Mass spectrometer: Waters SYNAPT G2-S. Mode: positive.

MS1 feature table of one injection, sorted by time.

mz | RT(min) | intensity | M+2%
307.860 | 3.99 | 9.3e2 | -
135.003 | 3.99 | 8.0e2 | -
201.887 | 3.99 | 7.9e2 | -
138.964 | 3.99 | 7.6e2 | -
354.183 | 4.05 | 4.1e3 | -
151.922 | 4.05 | 1.3e3 | -
357.211 | 4.05 | 1.3e3 | -
435.731 | 4.05 | 1.1e3 | -
373.207 | 4.05 | 1.1e3 | -
412.707 | 4.05 | 1.1e3 | -
504.259 | 4.05 | 9.4e2 | -
416.220 | 4.05 | 8.5e2 | -
141.959 | 4.05 | 8.0e2 | -
498.956 | 4.05 | 7.7e2 | -
578.953 | 4.13 | 5.7e3 | -
251.137 | 4.13 | 5.1e3 | -
281.105 | 4.13 | 3.6e3 | -
383.227 | 4.13 | 1.7e3 | -
407.228 | 4.13 | 1.6e3 | -
520.264 | 4.13 | 1.5e3 | -
475.264 | 4.13 | 1.5e3 | -
393.718 | 4.13 | 1.4e3 | -
521.263 | 4.19 | 6.0e3 | -
230.095 | 4.19 | 5.1e3 | -
301.097 | 4.19 | 4.4e3 | -
302.195 | 4.19 | 4.2e3 | -
434.714 | 4.19 | 4.1e3 | -
173.080 | 4.19 | 3.9e3 | -
434.466 | 4.19 | 3.7e3 | -
517.739 | 4.19 | 2.1e3 | -
579.952 | 4.19 | 1.4e3 | -
530.770 | 4.19 | 1.3e3 | -
412.561 | 4.19 | 1.2e3 | -
456.261 | 4.19 | 1.2e3 | -
603.303 | 4.19 | 1.2e3 | -
591.819 | 4.19 | 9.7e2 | -
116.071 | 4.27 | 7.4e3 | -
420.039 | 4.27 | 3.8e3 | -
524.243 | 4.27 | 3.5e3 | -
273.117 | 4.27 | 2.1e3 | -
810.153 | 4.27 | 2.0e3 | -
477.044 | 4.27 | 1.8e3 | -
439.516 | 4.27 | 1.6e3 | -
431.529 | 4.27 | 1.3e3 | -
523.241 | 4.27 | 1.3e3 | -
489.232 | 4.27 | 1.0e3 | -
218.930 | 4.27 | 6.5e2 | -
616.310 | 4.33 | 3.0e3 | -
562.257 | 4.33 | 1.2e3 | -
130.065 | 4.42 | 8.4e3 | -
243.044 | 4.42 | 8.3e3 | -
424.738 | 4.42 | 3.4e3 | -
330.201 | 4.42 | 2.2e3 | -
841.080 | 4.42 | 2.1e3 | -
166.086 | 4.42 | 2.1e3 | -
472.236 | 4.42 | 1.4e3 | -
447.223 | 4.42 | 1.2e3 | -
830.123 | 4.48 | 9.2e3 | -
579.293 | 4.48 | 4.0e3 | -
846.088 | 4.48 | 2.8e3 | -
412.556 | 4.48 | 2.7e3 | -
647.316 | 4.48 | 2.4e3 | -
353.182 | 4.48 | 1.7e3 | -
446.998 | 4.48 | 1.4e3 | -
823.605 | 4.48 | 1.3e3 | -
245.058 | 4.54 | 2.7e3 | -
341.120 | 4.54 | 2.1e3 | -
493.017 | 4.54 | 1.9e3 | -
285.098 | 4.54 | 1.6e3 | -
373.197 | 4.54 | 1.4e3 | -
100.957 | 4.54 | 8.5e2 | -
639.200 | 4.62 | 6.8e3 | -
840.075 | 4.62 | 5.7e3 | -
457.110 | 4.62 | 5.6e3 | -
461.081 | 4.62 | 5.4e3 | -
572.764 | 4.62 | 5.1e3 | -
451.230 | 4.62 | 4.1e3 | -
479.092 | 4.62 | 3.4e3 | -
477.047 | 4.62 | 2.8e3 | -
315.108 | 4.62 | 2.3e3 | -
391.204 | 4.62 | 2.1e3 | -
639.318 | 4.62 | 1.7e3 | -
492.258 | 4.62 | 1.2e3 | -
520.933 | 4.68 | 5.9e3 | -
805.403 | 4.68 | 4.9e3 | -
271.116 | 4.68 | 4.6e3 | -
478.782 | 4.68 | 3.9e3 | -
653.308 | 4.68 | 2.7e3 | -
129.102 | 4.68 | 2.3e3 | -
489.772 | 4.68 | 2.2e3 | -
586.281 | 4.68 | 2.2e3 | -
439.013 | 4.68 | 2.2e3 | -
687.296 | 4.68 | 2.1e3 | -
430.218 | 4.68 | 1.9e3 | -
564.292 | 4.68 | 1.5e3 | -
689.202 | 4.68 | 1.2e3 | -
671.045 | 4.68 | 9.4e2 | -
276.180 | 4.77 | 7.0e3 | -
235.059 | 4.77 | 1.6e3 | -
520.115 | 4.77 | 1.5e3 | -
